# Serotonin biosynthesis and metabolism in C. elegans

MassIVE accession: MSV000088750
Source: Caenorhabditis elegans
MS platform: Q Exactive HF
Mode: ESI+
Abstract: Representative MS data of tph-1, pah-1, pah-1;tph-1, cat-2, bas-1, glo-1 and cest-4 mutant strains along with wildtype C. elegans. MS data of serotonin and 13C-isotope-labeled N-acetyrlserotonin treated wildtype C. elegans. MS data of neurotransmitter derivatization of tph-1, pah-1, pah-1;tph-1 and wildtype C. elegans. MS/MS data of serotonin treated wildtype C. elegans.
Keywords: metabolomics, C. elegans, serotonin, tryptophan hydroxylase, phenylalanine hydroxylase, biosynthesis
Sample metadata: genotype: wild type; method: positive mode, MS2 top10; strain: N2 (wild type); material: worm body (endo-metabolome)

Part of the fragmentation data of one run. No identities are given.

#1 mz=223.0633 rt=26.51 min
# mz,I(rel)
62.951,62
121.844,60
199.997,78
207.032,170
223.064,999

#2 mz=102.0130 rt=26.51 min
# mz,I(rel)
55.055,40
56.058,106
60.987,73
74.060,54
78.997,304
84.089,184
97.008,999

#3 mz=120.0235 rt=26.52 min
# mz,I(rel)
60.987,42
78.997,224
97.008,914
102.013,134
120.024,999

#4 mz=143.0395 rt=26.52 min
# mz,I(rel)
78.997,90
97.008,269
102.013,134
118.967,51
119.951,56
120.024,999

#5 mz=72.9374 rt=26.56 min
# mz,I(rel)
53.039,27
55.055,423
55.935,270
72.938,999

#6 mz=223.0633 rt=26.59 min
# mz,I(rel)
55.994,51
91.058,68
143.185,58
176.981,97
207.031,84
223.064,999

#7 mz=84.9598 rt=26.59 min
# mz,I(rel)
56.965,999
71.952,501
84.960,631

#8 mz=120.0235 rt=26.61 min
# mz,I(rel)
60.987,42
78.997,245
97.008,900
102.013,135
120.024,999

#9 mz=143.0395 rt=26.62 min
# mz,I(rel)
78.997,78
97.008,236
102.013,117
118.967,77
119.951,58
120.024,999

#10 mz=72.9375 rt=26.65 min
# mz,I(rel)
53.039,30
55.055,620
55.935,243
58.042,31
72.938,999

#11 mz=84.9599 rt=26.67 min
# mz,I(rel)
56.965,999
71.952,545
84.960,681

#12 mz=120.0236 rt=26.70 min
# mz,I(rel)
60.987,41
78.997,213
97.008,889
102.013,110
120.024,999

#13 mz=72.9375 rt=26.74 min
# mz,I(rel)
53.039,32
55.055,663
55.935,242
58.042,35
72.938,999

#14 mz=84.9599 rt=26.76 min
# mz,I(rel)
56.965,999
71.952,578
84.960,673

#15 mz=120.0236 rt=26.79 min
# mz,I(rel)
60.987,46
78.997,239
97.008,945
102.013,119
120.024,999

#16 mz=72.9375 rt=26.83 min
# mz,I(rel)
53.039,37
55.055,886
55.935,291
72.938,999

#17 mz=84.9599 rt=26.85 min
# mz,I(rel)
56.965,999
57.935,45
71.952,536
84.960,627

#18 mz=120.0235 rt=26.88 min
# mz,I(rel)
60.987,43
78.997,239
97.008,874
102.013,127
120.024,999

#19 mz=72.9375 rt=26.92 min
# mz,I(rel)
53.039,43
55.055,909
55.935,255
58.042,37
72.938,999

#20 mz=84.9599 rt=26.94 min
# mz,I(rel)
56.965,999
57.935,43
71.952,586
84.960,646

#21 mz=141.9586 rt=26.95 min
# mz,I(rel)
56.943,290
59.931,162
72.938,586
82.934,52
90.948,382
100.957,79
108.958,44
113.964,791
118.943,70
118.954,218
118.963,140
118.967,999
130.966,43
131.974,207

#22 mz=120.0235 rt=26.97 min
# mz,I(rel)
60.987,54
78.997,241
97.008,929
102.013,129
120.024,999
